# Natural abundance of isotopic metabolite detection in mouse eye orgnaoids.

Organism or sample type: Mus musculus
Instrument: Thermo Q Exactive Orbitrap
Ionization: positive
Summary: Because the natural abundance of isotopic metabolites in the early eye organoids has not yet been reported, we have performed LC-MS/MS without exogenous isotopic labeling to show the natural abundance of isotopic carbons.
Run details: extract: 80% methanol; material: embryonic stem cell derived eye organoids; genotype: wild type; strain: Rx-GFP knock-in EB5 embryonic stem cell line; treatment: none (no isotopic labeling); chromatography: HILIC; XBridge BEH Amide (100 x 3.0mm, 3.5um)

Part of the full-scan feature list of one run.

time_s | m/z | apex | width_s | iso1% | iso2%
650 | 104.9959 | 8.9e5 | 31 | - | -
650 | 378.0681 | 8.4e5 | 32 | - | -
650 | 506.0353 | 3.2e5 | 16 | - | -
650 | 813.9952 | 2.9e5 | 24 | - | -
650 | 221.0182 | 2.4e5 | 16 | - | -
650 | 652.0508 | 2.2e5 | 13 | - | -
650 | 222.0222 | 1.9e5 | 31 | - | -
650 | 575.0139 | 1.7e5 | 16 | - | -
650 | 772.1063 | 1.7e5 | 16 | - | -
650 | 157.0735 | 1.6e5 | 23 | - | -
650 | 152.1067 | 1.4e5 | 58 | - | -
650 | 136.9399 | 1.4e5 | 26 | - | -
650 | 716.0174 | 1.3e5 | 21 | - | -
650 | 148.0230 | 1.3e5 | 73 | - | -
650 | 752.0420 | 1.2e5 | 11 | - | -
650 | 634.0149 | 1.1e5 | 13 | - | -
650 | 619.1949 | 1.1e5 | 13 | - | -
650 | 798.0195 | 1.1e5 | 16 | - | -
652 | 772.9934 | 3.3e5 | 19 | - | -
652 | 517.1287 | 1.9e5 | 11 | - | -
652 | 679.5120 | 1.7e5 | 21 | - | -
652 | 470.0101 | 1.4e5 | 23 | - | -
652 | 656.5124 | 1.2e5 | 14 | 93 | -
652 | 163.0532 | 1.1e5 | 69 | - | -
655 | 802.0154 | 4.0e5 | 21 | - | -
655 | 329.0062 | 2.7e5 | 53 | - | -
655 | 268.9743 | 2.3e5 | 13 | - | -
655 | 761.5134 | 1.9e5 | 21 | - | -
655 | 767.5351 | 1.3e5 | 16 | - | -
656 | 66.3334 | 4.4e5 | 21 | - | -
656 | 694.9842 | 3.8e5 | 27 | - | -
656 | 350.9832 | 3.1e5 | 35 | - | -
656 | 884.0167 | 2.4e5 | 26 | - | -
656 | 75.4448 | 2.1e5 | 14 | - | -
656 | 802.5153 | 1.8e5 | 21 | - | -
656 | 390.9931 | 1.8e5 | 29 | - | -
656 | 726.5346 | 1.7e5 | 14 | - | -
656 | 504.0773 | 1.5e5 | 27 | - | -
656 | 324.0400 | 1.5e5 | 37 | - | -
656 | 603.5316 | 1.4e5 | 10 | - | -
656 | 75.4437 | 1.2e5 | 21 | - | -
656 | 654.9671 | 1.2e5 | 16 | - | -
656 | 87.7488 | 1.2e5 | 32 | - | -
656 | 586.0799 | 1.1e5 | 13 | - | -
656 | 134.1060 | 1.0e5 | 14 | - | -
656 | 84.5562 | 9.2e4 | 6 | - | -
658 | 526.9872 | 9.9e5 | 23 | - | -
658 | 784.9743 | 9.8e5 | 26 | 25 | -
658 | 690.9913 | 4.8e5 | 19 | 48 | -
658 | 720.0116 | 4.4e5 | 23 | - | -
658 | 731.9928 | 3.6e5 | 16 | - | -
658 | 776.9870 | 2.7e5 | 24 | - | -
658 | 568.4899 | 2.7e5 | 24 | - | -
658 | 615.5112 | 1.6e5 | 23 | - | -
658 | 125.0706 | 1.5e5 | 16 | - | -
658 | 205.1640 | 1.5e5 | 139 | - | -
658 | 732.4939 | 1.3e5 | 24 | - | -
658 | 388.0072 | 1.3e5 | 21 | - | -
658 | 490.0618 | 1.2e5 | 21 | - | -
658 | 622.9492 | 1.1e5 | 6 | - | -
660 | 186.9866 | 9.9e5 | 44 | - | -
660 | 567.9882 | 9.2e5 | 21 | - | -
660 | 608.9897 | 6.1e5 | 21 | - | -
660 | 649.9904 | 5.1e5 | 19 | - | -
660 | 368.9726 | 2.0e5 | 37 | - | -
660 | 582.9937 | 1.7e5 | 29 | - | -
660 | 720.5131 | 1.7e5 | 14 | - | -
660 | 514.9669 | 1.6e5 | 21 | - | -
660 | 91.0582 | 1.6e5 | 113 | - | -
660 | 186.9650 | 1.5e5 | 34 | - | -
660 | 189.1326 | 1.4e5 | 48 | - | -
660 | 241.1614 | 1.2e5 | 14 | - | -
660 | 256.9984 | 1.1e5 | 26 | - | -
661 | 530.9808 | 1.1e6 | 27 | - | -
661 | 350.9923 | 1.0e6 | 14 | - | -
661 | 516.9862 | 7.7e5 | 26 | - | -
661 | 866.9770 | 7.6e5 | 24 | - | -
661 | 612.9823 | 5.4e5 | 27 | - | -
661 | 681.0159 | 5.2e5 | 24 | - | -
661 | 638.0091 | 3.9e5 | 24 | 52 | -
661 | 858.9893 | 2.7e5 | 21 | - | -
661 | 432.9726 | 2.6e5 | 14 | - | -
661 | 527.4893 | 2.6e5 | 18 | - | -
661 | 411.0093 | 2.0e5 | 52 | - | -
661 | 884.5181 | 1.8e5 | 8 | - | -
661 | 609.4905 | 1.8e5 | 16 | - | -
661 | 434.9836 | 1.7e5 | 24 | - | -
661 | 500.9911 | 1.6e5 | 27 | - | -
661 | 854.9953 | 1.6e5 | 13 | - | -
661 | 350.9716 | 1.6e5 | 24 | - | -
661 | 300.9458 | 1.5e5 | 39 | - | -
661 | 218.0091 | 1.4e5 | 82 | - | -
661 | 436.0117 | 1.4e5 | 23 | - | -
661 | 129.9567 | 1.4e5 | 23 | - | -
661 | 575.9752 | 1.3e5 | 10 | - | -
661 | 579.9687 | 1.3e5 | 13 | - | -
661 | 332.9514 | 1.3e5 | 11 | - | -
661 | 354.0085 | 1.0e5 | 15 | - | -
661 | 187.1259 | 8.4e4 | 6 | - | -
661 | 108.2495 | 8.1e4 | 19 | - | -
663 | 472.9961 | 1.7e5 | 27 | - | -
663 | 534.9748 | 1.4e5 | 8 | - | -
663 | 195.1227 | 1.3e5 | 53 | - | -
663 | 92.0615 | 1.3e5 | 11 | - | -
663 | 598.9895 | 1.2e5 | 16 | - | -
663 | 147.9979 | 1.2e5 | 14 | - | -
663 | 217.1043 | 1.1e5 | 15 | - | -
664 | 214.1642 | 9.7e4 | 13 | - | -
666 | 268.9745 | 2.1e5 | 10 | - | -
666 | 120.0806 | 2.0e5 | 137 | - | -
666 | 790.9764 | 2.0e5 | 6 | - | -
666 | 132.0966 | 1.7e5 | 90 | - | -
666 | 831.9782 | 1.5e5 | 11 | - | -
666 | 147.0157 | 1.5e5 | 11 | - | -
666 | 132.1068 | 1.4e5 | 18 | - | -
666 | 227.1751 | 1.4e5 | 15 | - | -
666 | 197.1284 | 1.1e5 | 27 | - | -
666 | 517.9894 | 9.5e4 | 10 | - | -
668 | 585.9717 | 6.9e5 | 29 | - | -
668 | 667.9743 | 4.6e5 | 10 | - | -
668 | 544.9708 | 4.5e5 | 11 | - | -
668 | 708.9747 | 3.0e5 | 11 | - | -
668 | 749.9756 | 2.3e5 | 15 | - | -
668 | 720.9542 | 1.8e5 | 29 | - | -
668 | 205.1276 | 1.8e5 | 81 | - | -
668 | 221.1499 | 1.7e5 | 98 | - | -
668 | 298.0073 | 1.5e5 | 11 | - | -
668 | 147.1124 | 1.3e5 | 31 | - | -
668 | 133.0873 | 1.3e5 | 47 | - | -
669 | 626.9725 | 5.6e5 | 13 | 38 | -
669 | 247.0038 | 3.4e5 | 52 | - | -
669 | 319.9894 | 3.1e5 | 18 | - | -
669 | 423.9741 | 2.4e5 | 18 | - | -
669 | 170.0809 | 2.1e5 | 161 | - | -
669 | 672.9108 | 1.8e5 | 21 | - | -
669 | 779.9391 | 1.7e5 | 19 | - | -
669 | 762.8991 | 1.6e5 | 21 | - | -
669 | 291.9443 | 1.4e5 | 10 | - | -
669 | 125.0702 | 1.4e5 | 13 | - | -
669 | 658.9391 | 1.2e5 | 16 | - | -
671 | 344.8998 | 8.4e5 | 19 | - | -
671 | 716.8641 | 7.2e5 | 18 | - | -
671 | 450.9214 | 5.1e5 | 23 | - | -
671 | 276.9337 | 4.8e5 | 18 | - | -
671 | 880.8689 | 4.0e5 | 18 | - | -
671 | 341.9711 | 3.8e5 | 18 | - | -
671 | 248.9274 | 3.2e5 | 19 | - | -
671 | 576.9127 | 3.1e5 | 23 | - | -
671 | 697.9370 | 2.6e5 | 19 | - | -
671 | 532.9243 | 2.2e5 | 24 | - | -
671 | 197.1385 | 1.8e5 | 60 | - | -
671 | 366.8720 | 1.4e5 | 10 | - | -
671 | 686.8988 | 1.1e5 | 11 | - | -
671 | 799.8666 | 1.0e5 | 11 | - | -
673 | 248.9191 | 9.9e5 | 19 | - | -
673 | 224.9913 | 7.8e5 | 19 | - | -
673 | 165.0507 | 4.9e5 | 52 | - | -
673 | 165.9197 | 3.2e5 | 18 | - | -
673 | 94.0450 | 3.2e5 | 89 | - | -
673 | 358.9364 | 3.1e5 | 19 | - | -
673 | 164.9119 | 2.8e5 | 15 | - | -
673 | 264.8834 | 2.8e5 | 15 | - | -
673 | 347.8773 | 2.3e5 | 13 | - | -
673 | 137.9830 | 2.3e5 | 8 | - | -
673 | 590.9085 | 2.2e5 | 24 | - | -
673 | 680.8958 | 1.9e5 | 23 | - | -
673 | 508.8036 | 1.8e5 | 11 | - | -
673 | 568.8333 | 1.8e5 | 15 | - | -
673 | 182.8923 | 1.5e5 | 16 | - | -
673 | 132.1067 | 1.5e5 | 11 | - | -
673 | 177.1325 | 1.3e5 | 89 | - | -
673 | 590.7120 | 1.1e5 | 8 | - | -
674 | 144.9341 | 1.0e6 | 18 | - | -
674 | 146.1649 | 7.4e5 | 23 | - | -
674 | 158.9122 | 7.2e5 | 16 | - | -
674 | 404.8170 | 6.1e5 | 13 | - | -
674 | 382.8362 | 5.8e5 | 10 | - | -
674 | 448.7820 | 5.1e5 | 11 | - | -
674 | 530.7853 | 5.1e5 | 11 | - | -
674 | 308.8470 | 4.7e5 | 15 | - | -
674 | 322.8249 | 4.5e5 | 15 | - | -
674 | 286.8651 | 4.2e5 | 15 | - | -
674 | 346.8434 | 3.6e5 | 15 | - | -
674 | 694.7884 | 3.4e5 | 11 | - | -
674 | 257.9322 | 3.4e5 | 13 | - | -
674 | 612.7867 | 3.0e5 | 13 | - | -
674 | 390.8489 | 2.5e5 | 13 | - | -
674 | 240.9055 | 1.9e5 | 11 | - | -
674 | 222.8788 | 1.9e5 | 18 | - | -
674 | 143.9377 | 1.9e5 | 16 | - | -
674 | 207.9425 | 1.8e5 | 19 | - | -
674 | 224.9413 | 1.7e5 | 15 | - | -
674 | 206.0271 | 1.4e5 | 37 | - | -
674 | 554.8376 | 1.3e5 | 10 | - | -
674 | 768.9017 | 1.1e5 | 11 | - | -
674 | 113.0708 | 9.8e4 | 26 | - | -
676 | 203.2228 | 8.4e5 | 19 | 12 | -
676 | 426.8000 | 7.2e5 | 11 | - | -
676 | 164.9147 | 4.1e5 | 13 | - | -
676 | 166.9243 | 3.4e5 | 19 | - | -
676 | 300.8430 | 2.9e5 | 15 | - | -
676 | 144.0475 | 2.8e5 | 68 | - | -
676 | 472.8529 | 2.0e5 | 13 | - | -
676 | 142.9441 | 2.0e5 | 8 | - | -
676 | 215.2227 | 1.9e5 | 24 | - | -
676 | 278.8611 | 1.9e5 | 10 | - | -
676 | 144.9425 | 1.8e5 | 16 | - | -
676 | 776.7912 | 1.7e5 | 13 | - | -
676 | 304.8814 | 1.5e5 | 16 | - | -
676 | 206.0771 | 1.3e5 | 19 | - | -
676 | 199.9387 | 1.2e5 | 8 | - | -
676 | 306.9314 | 9.8e4 | 13 | - | -
677 | 798.8667 | 6.0e5 | 18 | - | -
677 | 325.8957 | 4.8e5 | 13 | - | -
677 | 122.0712 | 3.5e5 | 97 | - | -
677 | 303.9140 | 2.1e5 | 11 | - | -
677 | 510.8490 | 1.7e5 | 15 | - | -
677 | 121.0647 | 1.3e5 | 19 | - | -
677 | 92.0615 | 1.0e5 | 18 | - | -
679 | 200.1641 | 6.1e5 | 148 | - | -
679 | 247.9274 | 4.8e5 | 19 | - | -
679 | 508.9055 | 3.3e5 | 23 | - | -
679 | 440.9394 | 3.2e5 | 16 | - | -
679 | 428.8465 | 3.2e5 | 16 | - | -
679 | 412.9245 | 2.5e5 | 21 | - | -
679 | 412.9079 | 2.0e5 | 16 | - | -
679 | 246.9100 | 1.8e5 | 13 | - | -
679 | 486.8306 | 1.7e5 | 13 | - | -
679 | 95.0602 | 1.7e5 | 168 | - | -
679 | 727.9013 | 1.5e5 | 13 | - | -
679 | 142.0862 | 1.5e5 | 103 | - | -
679 | 522.9417 | 1.4e5 | 18 | - | -
679 | 144.1486 | 1.4e5 | 174 | - | -
679 | 220.8866 | 1.3e5 | 13 | - | -
679 | 302.8896 | 1.3e5 | 15 | - | -
679 | 657.4370 | 1.3e5 | 13 | - | -
679 | 136.0756 | 1.1e5 | 65 | - | -
679 | 139.0976 | 8.3e4 | 10 | - | -
681 | 368.9183 | 1.1e6 | 21 | - | -
681 | 426.9026 | 4.9e5 | 21 | - | -
681 | 657.9400 | 3.5e5 | 21 | - | -
681 | 615.9341 | 3.2e5 | 18 | - | -
681 | 494.9109 | 2.9e5 | 23 | - | -
681 | 201.1326 | 2.3e5 | 95 | - | -
681 | 740.9163 | 1.6e5 | 26 | - | -
681 | 614.9255 | 1.4e5 | 21 | - | -
681 | 686.0950 | 1.3e5 | 8 | - | -
681 | 404.8286 | 1.2e5 | 15 | - | -
681 | 124.0522 | 1.0e5 | 13 | - | -
682 | 128.0704 | 7.3e5 | 68 | - | -
682 | 158.1172 | 4.2e5 | 171 | - | -
682 | 172.1331 | 3.6e5 | 119 | - | -
682 | 708.9749 | 3.5e5 | 11 | - | -
682 | 266.1147 | 3.1e5 | 31 | - | -
682 | 739.9425 | 3.1e5 | 23 | - | -
682 | 516.8929 | 2.6e5 | 19 | - | -
682 | 130.1151 | 2.5e5 | 82 | - | -
682 | 278.2159 | 2.5e5 | 82 | - | -
682 | 658.9134 | 2.4e5 | 23 | - | -
682 | 434.8900 | 2.3e5 | 23 | - | -
682 | 761.9578 | 1.8e5 | 15 | - | -
682 | 831.9790 | 1.8e5 | 10 | - | -
682 | 754.9112 | 1.6e5 | 16 | - | -
682 | 128.1173 | 1.6e5 | 61 | - | -
682 | 142.0965 | 1.4e5 | 142 | - | -
682 | 147.1124 | 1.3e5 | 118 | - | -
682 | 708.0765 | 1.1e5 | 11 | - | -
684 | 190.1269 | 3.9e5 | 42 | - | -
684 | 586.4731 | 2.7e5 | 27 | - | -
684 | 556.9507 | 2.6e5 | 11 | - | -
684 | 125.0707 | 2.1e5 | 16 | - | -
684 | 169.1154 | 1.5e5 | 50 | - | -
684 | 350.9716 | 1.3e5 | 16 | - | -
684 | 822.9189 | 1.3e5 | 19 | - | -
685 | 104.9959 | 8.1e5 | 44 | - | -
685 | 144.1016 | 3.5e5 | 153 | - | -
685 | 597.9524 | 3.1e5 | 16 | - | -
685 | 638.9531 | 2.6e5 | 27 | - | -
685 | 668.4754 | 1.7e5 | 21 | - | -
685 | 146.0247 | 1.7e5 | 26 | - | -
685 | 155.1362 | 1.5e5 | 56 | - | -
685 | 790.9760 | 1.5e5 | 13 | - | -
685 | 844.9001 | 1.3e5 | 23 | - | -
685 | 203.1484 | 9.7e4 | 48 | - | -
687 | 187.0053 | 6.6e5 | 18 | - | -
687 | 709.0207 | 2.6e5 | 77 | - | -
687 | 187.0087 | 2.5e5 | 18 | - | -
687 | 679.9540 | 2.0e5 | 13 | - | -
687 | 197.1284 | 1.1e5 | 24 | - | -
687 | 365.0494 | 1.1e5 | 13 | - | -
689 | 170.1173 | 1.4e5 | 87 | - | -
689 | 131.0813 | 1.4e5 | 68 | - | -
689 | 337.9887 | 1.1e5 | 24 | - | -
689 | 107.1080 | 9.4e4 | 10 | - | -
690 | 186.9867 | 1.0e6 | 98 | - | -
690 | 545.0174 | 5.9e5 | 56 | - | -
690 | 531.9840 | 2.5e5 | 95 | 50 | -
690 | 514.9668 | 2.0e5 | 216 | - | -
690 | 582.9935 | 1.9e5 | 26 | - | -
690 | 203.0766 | 1.3e5 | 18 | - | -
690 | 184.1330 | 1.2e5 | 29 | - | -
690 | 232.9795 | 1.2e5 | 15 | - | -
690 | 220.1643 | 1.1e5 | 34 | - | -
690 | 169.0968 | 1.0e5 | 19 | - | -
690 | 695.9875 | 1.0e5 | 16 | - | -
692 | 681.0158 | 4.9e5 | 223 | - | -
692 | 66.3335 | 4.4e5 | 32 | - | -
692 | 627.0189 | 3.8e5 | 56 | - | -
692 | 763.0190 | 3.7e5 | 202 | - | -
692 | 802.5155 | 2.7e5 | 10 | - | -
692 | 843.5163 | 2.3e5 | 11 | - | -
692 | 75.4446 | 2.1e5 | 16 | - | -
692 | 504.0773 | 1.8e5 | 39 | - | -
692 | 87.7489 | 1.4e5 | 226 | - | -
692 | 268.9701 | 1.4e5 | 16 | - | -
692 | 384.0212 | 1.2e5 | 119 | - | -
692 | 235.1655 | 1.2e5 | 53 | - | -
692 | 75.4435 | 1.1e5 | 10 | - | -
692 | 498.4686 | 1.0e5 | 16 | - | -
692 | 187.1260 | 7.7e4 | 19 | - | -
693 | 791.0235 | 2.0e5 | 48 | - | -
693 | 87.0997 | 1.5e5 | 190 | - | -
693 | 126.0549 | 9.7e4 | 8 | - | -
697 | 186.9883 | 1.0e6 | 29 | - | -
697 | 350.9832 | 3.6e5 | 86 | - | -
697 | 142.9480 | 2.7e5 | 34 | - | -
697 | 146.0139 | 2.1e5 | 35 | - | -
697 | 873.0251 | 1.6e5 | 24 | - | -
697 | 155.1363 | 1.2e5 | 8 | - | -
697 | 134.1059 | 9.8e4 | 47 | - | -
698 | 164.9297 | 3.7e5 | 44 | - | -
698 | 494.9436 | 2.4e5 | 19 | - | -
698 | 471.9856 | 2.4e5 | 16 | - | -
698 | 220.0157 | 2.2e5 | 56 | - | -
698 | 246.9329 | 2.0e5 | 26 | - | -
698 | 272.0061 | 1.6e5 | 129 | - | -
698 | 328.9357 | 1.5e5 | 42 | - | -
698 | 428.9720 | 1.0e5 | 13 | - | -
700 | 552.9854 | 9.9e5 | 16 | - | -
700 | 798.9916 | 3.5e5 | 18 | - | -
700 | 241.1614 | 1.4e5 | 34 | - | -
700 | 322.9504 | 1.3e5 | 15 | - | -
700 | 105.0211 | 1.2e5 | 13 | - | -
700 | 267.1077 | 9.5e4 | 23 | - | -
700 | 171.1313 | 9.1e4 | 13 | - | -
700 | 280.0918 | 7.7e4 | 15 | - | -
702 | 263.0128 | 8.5e5 | 13 | - | -
702 | 634.9871 | 7.7e5 | 16 | 18 | -
702 | 880.9950 | 3.0e5 | 16 | - | -
702 | 627.9782 | 2.1e5 | 13 | - | -
702 | 740.9504 | 1.7e5 | 16 | - | -
702 | 668.9802 | 1.3e5 | 8 | - | -
702 | 300.9684 | 1.3e5 | 15 | - | -
702 | 472.9615 | 1.1e5 | 18 | - | -
702 | 326.0211 | 9.0e4 | 10 | - | -
703 | 716.9898 | 5.5e5 | 15 | 20 | -
703 | 346.9688 | 2.5e5 | 19 | - | -
703 | 138.0912 | 1.5e5 | 77 | - | -
703 | 304.0393 | 1.4e5 | 18 | - | -
703 | 464.9516 | 1.3e5 | 127 | - | -
703 | 92.0615 | 1.3e5 | 24 | - | -
705 | 418.9884 | 2.3e5 | 40 | - | -
705 | 586.9766 | 1.5e5 | 24 | - | -
705 | 472.9784 | 1.4e5 | 15 | - | -
705 | 187.0247 | 1.3e5 | 19 | - | -
705 | 436.0116 | 1.3e5 | 73 | - | -
705 | 822.9521 | 1.2e5 | 18 | - | -
705 | 222.1805 | 1.2e5 | 18 | - | -
705 | 532.9599 | 1.1e5 | 37 | - | -
705 | 654.9667 | 1.0e5 | 58 | - | -
706 | 187.0040 | 6.9e5 | 27 | - | -
706 | 408.9590 | 3.3e5 | 53 | - | -
706 | 226.0446 | 3.1e5 | 8 | - | -
706 | 500.9916 | 1.9e5 | 40 | - | -
706 | 146.0246 | 1.8e5 | 18 | - | -
706 | 572.9651 | 1.7e5 | 32 | - | -
706 | 268.9150 | 1.6e5 | 71 | - | -
706 | 350.9716 | 1.4e5 | 24 | - | -
706 | 64.0202 | 1.3e5 | 15 | - | -
706 | 350.9176 | 1.3e5 | 24 | - | -
706 | 354.0086 | 9.7e4 | 16 | - | -
708 | 515.0468 | 1.8e5 | 27 | - | -
708 | 328.9533 | 1.5e5 | 63 | - | -
708 | 490.0618 | 1.5e5 | 98 | - | -
708 | 269.0260 | 1.4e5 | 26 | - | -
708 | 227.1753 | 1.2e5 | 79 | - | -
708 | 543.9807 | 1.1e5 | 23 | - | -
708 | 206.0271 | 9.1e4 | 29 | - | -
710 | 172.1150 | 2.7e5 | 8 | - | -
710 | 128.9581 | 1.1e5 | 26 | - | -
711 | 229.0251 | 1.9e5 | 144 | - | -
711 | 380.0275 | 1.3e5 | 71 | - | -
711 | 148.0341 | 8.8e4 | 15 | - | -
711 | 110.0600 | 7.4e4 | 13 | - | -
711 | 147.0842 | 7.1e4 | 15 | - | -
713 | 568.9917 | 1.8e5 | 42 | - | -
713 | 192.0395 | 1.4e5 | 110 | - | -
713 | 419.9916 | 1.0e5 | 15 | - | -
713 | 144.1307 | 9.9e4 | 13 | - | -
714 | 132.0966 | 1.4e5 | 18 | - | -
